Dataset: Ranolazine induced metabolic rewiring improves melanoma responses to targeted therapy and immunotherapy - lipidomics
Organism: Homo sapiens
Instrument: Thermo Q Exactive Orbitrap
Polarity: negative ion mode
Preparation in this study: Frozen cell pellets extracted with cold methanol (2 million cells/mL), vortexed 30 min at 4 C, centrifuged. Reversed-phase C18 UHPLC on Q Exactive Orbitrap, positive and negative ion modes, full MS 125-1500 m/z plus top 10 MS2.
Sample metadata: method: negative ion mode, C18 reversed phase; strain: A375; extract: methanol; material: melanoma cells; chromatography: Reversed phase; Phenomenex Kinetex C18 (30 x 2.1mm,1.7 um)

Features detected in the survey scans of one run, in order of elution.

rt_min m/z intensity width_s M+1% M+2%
3.28 393.3738 1.8e5 7 - -
3.30 742.5398 2.0e7 7 45 -
3.30 766.5395 1.1e7 9 47 22
3.30 832.6075 5.0e6 9 50 -
3.30 870.6227 2.8e6 9 51 -
3.30 791.5390 2.2e6 6 - -
3.30 776.5814 2.1e6 6 47 -
3.30 736.5291 2.1e6 7 51 16
3.30 599.5007 1.4e6 5 45 -
3.30 920.6380 3.2e5 9 - -
3.30 620.5371 2.8e5 5 - -
3.30 1476.1015 2.7e5 6 83 45
3.30 882.6221 1.6e5 7 - -
3.33 804.6133 7.5e6 9 48 -
3.33 596.5261 3.6e6 5 39 46
3.33 778.5966 2.7e6 5 46 13
3.33 730.5398 2.6e6 9 44 11
3.33 762.5439 2.6e6 6 43 -
3.33 802.5982 2.2e6 7 48 -
3.33 793.5554 1.8e6 6 - -
3.33 858.6233 1.6e6 9 52 -
3.33 674.5132 1.3e6 9 43 -
3.33 828.6133 8.9e5 11 47 -
3.33 536.5047 6.3e5 7 - -
3.33 591.5724 5.2e5 10 - -
3.33 572.4818 4.3e5 5 - -
3.33 712.5288 3.8e5 7 62 -
3.33 780.5555 3.1e5 5 53 -
3.33 582.5101 3.0e5 7 - -
3.33 593.3732 1.8e5 21 - -
3.35 750.5441 1.6e7 9 48 14
3.35 820.6062 1.4e7 9 44 12
3.35 774.5444 1.0e7 7 48 -
3.35 700.5291 7.3e6 7 42 -
3.35 843.6595 8.2e5 8 - -
3.35 756.5552 7.9e5 7 45 -
3.35 896.6372 7.2e5 10 43 -
3.35 854.6280 6.4e5 11 61 -
3.35 878.6283 5.3e5 12 68 -
3.35 790.5988 2.1e5 12 61 -
3.35 1488.1316 1.6e5 7 - -
3.37 846.6227 1.5e7 8 49 14
3.37 776.5589 1.2e7 8 52 -
3.37 595.5423 7.6e6 6 38 9
3.37 872.6390 3.6e6 7 54 -
3.37 726.5449 3.2e6 8 48 -
3.37 869.6760 1.7e6 8 53 -
3.37 795.5771 1.3e6 8 - -
3.37 718.5358 1.1e6 12 46 13
3.37 880.6442 4.3e5 10 67 -
3.37 535.5209 3.3e5 4 - -
3.37 816.6131 3.3e5 9 26 -
3.37 619.5523 3.1e5 5 - -
3.37 688.5283 2.9e5 8 - -
3.37 571.4978 2.7e5 4 - -
3.37 1132.7733 2.6e5 7 - -
3.37 581.5273 2.5e5 6 - -
3.37 1166.7787 2.3e5 5 - -
3.37 695.5038 2.2e5 6 - -
3.37 922.6541 2.1e5 9 69 -
3.37 1496.1070 1.8e5 6 - -
3.39 744.5553 1.8e7 7 46 11
3.39 770.5706 1.4e6 8 54 -
3.39 764.5592 1.2e6 7 44 22
3.39 714.5450 8.8e5 7 46 -
3.39 834.6187 7.9e5 12 39 15
3.39 1192.7946 7.2e5 9 81 -
3.39 305.1976 3.2e5 46 - -
3.39 395.3895 2.7e5 7 - -
3.39 451.4523 2.3e5 9 - -
3.39 663.6303 2.3e5 8 - -
3.39 782.5710 2.2e5 7 - -
3.41 806.6274 2.3e6 8 48 12
3.41 860.6386 6.4e5 7 51 -
3.41 625.5055 5.0e5 6 54 -
3.41 898.6533 4.1e5 10 65 -
3.41 633.6198 3.8e5 9 - -
3.41 1030.7425 3.2e5 6 39 -
3.41 886.6547 2.1e5 9 46 -
3.41 740.5606 1.9e5 8 47 -
3.43 778.5737 6.2e6 7 47 -
3.43 728.5604 3.8e6 8 46 -
3.43 845.6760 1.7e6 9 40 9
3.43 702.5431 1.7e6 9 - -
3.43 830.6290 1.2e6 10 53 -
3.43 832.6446 9.2e5 7 47 -
3.43 651.5210 6.7e5 4 50 -
3.43 849.6383 6.6e5 9 21 -
3.43 857.6772 6.2e5 9 58 -
3.43 758.5706 3.6e5 8 55 -
3.43 796.5851 3.5e5 7 29 -
3.43 849.5969 3.2e5 13 - -
3.43 823.5804 3.0e5 15 - -
3.43 882.6600 2.8e5 8 52 -
3.43 797.6505 2.4e5 8 - -
3.43 465.4677 2.2e5 9 44 -
3.45 871.6919 7.4e6 8 54 -
3.45 874.6563 1.1e6 8 57 -
3.45 1194.8094 9.9e5 6 63 26
3.45 754.5755 5.9e5 8 43 -
3.45 677.5369 4.1e5 3 39 -
3.45 1134.7878 2.6e5 8 61 -
3.46 623.5738 4.9e6 3 40 9
3.46 626.5482 1.1e6 3 40 -
3.46 868.6891 7.2e5 4 - -
3.46 900.6707 6.4e5 7 54 -
3.46 798.6024 5.1e5 6 49 -
3.46 772.5847 4.6e5 11 64 -
3.46 639.5214 2.2e5 6 46 -
3.46 665.5373 1.8e5 5 49 -
3.46 705.6763 1.7e5 6 46 -
3.47 780.5884 9.3e5 9 39 -
3.47 859.6933 7.5e5 8 59 13
3.47 729.5907 4.9e5 3 - -
3.47 885.7105 2.8e5 6 55 -
3.47 742.5751 2.5e5 5 - -
3.47 926.6858 2.3e5 4 57 -
3.48 627.5212 2.6e6 4 40 10
3.48 1032.7571 3.3e5 4 61 -
3.48 972.7357 1.8e5 5 84 -
3.49 653.5369 2.3e6 4 38 -
3.49 675.6667 3.0e5 8 50 23
3.49 493.4995 2.4e5 8 40 -
3.49 1421.9494 2.3e5 5 96 -
3.50 703.5522 3.4e6 4 47 24
3.50 679.5526 1.3e6 3 44 -
3.50 756.5914 7.8e5 5 43 -
3.50 730.5741 7.6e5 4 - -
3.50 834.6594 4.7e5 4 36 -
3.50 678.6051 2.6e5 5 48 -
3.50 1447.9648 2.5e5 6 89 -
3.50 1371.9339 1.8e5 5 86 -
3.50 689.5362 1.7e5 6 43 -
3.51 873.7069 3.9e6 4 53 16
3.51 704.6205 9.4e5 4 46 -
3.51 1397.9495 5.0e5 6 84 -
3.51 876.6769 3.9e5 4 47 -
3.51 707.5961 3.5e5 3 44 -
3.51 782.6074 2.5e5 6 - -
3.51 507.5149 2.1e5 8 35 -
3.51 899.7239 1.9e5 5 58 -
3.52 1449.9811 1.1e6 5 81 -
3.52 1423.9658 9.6e5 6 92 -
3.52 870.7072 9.0e5 4 - -
3.52 902.6861 4.6e5 6 66 -
3.52 826.6341 4.5e5 5 56 -
3.52 800.6185 3.7e5 5 53 -
3.52 1411.9656 3.5e5 4 81 -
3.52 667.5528 2.5e5 5 - -
3.52 1347.9345 1.7e5 4 70 -
3.54 1399.9644 9.0e5 5 80 -
3.54 928.7022 4.7e5 5 59 -
3.54 651.6057 4.6e5 5 49 -
3.54 1437.9815 3.6e5 5 89 -
3.54 692.6209 3.3e5 7 49 -
3.54 1373.9491 3.1e5 5 83 -
3.54 757.6228 1.9e5 3 - -
3.55 655.5525 9.9e6 4 44 11
3.55 1425.9810 2.1e6 4 82 107
3.55 1475.9965 3.4e5 5 76 -
3.55 731.5805 3.4e5 7 53 -
3.55 641.5370 3.2e5 5 40 -
3.55 631.5085 2.4e5 4 43 -
3.55 1387.9633 1.8e5 4 90 -
3.56 706.6361 3.5e6 4 43 -
3.56 1451.9963 2.5e6 5 87 101
3.56 1375.9653 1.4e6 5 81 -
3.56 1439.9963 8.3e5 4 82 91
3.56 681.5679 7.6e5 4 42 -
3.56 709.6109 7.2e5 3 49 -
3.56 680.6205 5.8e5 4 44 14
3.56 1478.0107 4.8e5 6 80 73
3.56 1413.9803 4.5e5 5 88 -
3.56 646.6140 4.3e5 4 46 -
3.56 1349.9488 2.3e5 4 - -
3.56 784.6225 2.2e5 5 50 -
3.56 682.5926 2.0e5 4 - -
3.56 758.6058 1.6e5 4 - -
3.58 1401.9801 1.8e6 5 83 -
3.58 690.6411 2.9e5 3 41 -
3.58 862.6924 2.4e5 6 - -
3.58 717.7136 2.2e5 8 68 -
3.58 1466.0115 1.7e5 6 89 -
3.59 828.6495 7.2e5 4 50 10
3.59 1415.9958 6.9e5 5 77 -
3.59 1389.9803 5.2e5 4 81 40
3.59 694.6365 4.8e5 5 51 -
3.59 617.4828 3.0e5 18 56 -
3.59 720.6521 2.4e5 5 - -
3.59 535.5462 2.2e5 8 40 -
3.59 888.7065 2.1e5 7 61 -
3.59 904.7017 2.0e5 6 64 -
3.60 1403.9965 7.6e6 4 83 38
3.60 1377.9773 7.9e5 6 68 27
3.60 930.7176 3.9e5 7 63 -
3.60 701.4949 3.2e5 5 85 -
3.60 156.0035 2.5e5 4 - -
3.61 1430.0124 7.5e6 4 86 -
3.61 714.5029 3.6e5 5 111 -
3.61 956.7335 2.5e5 6 62 -
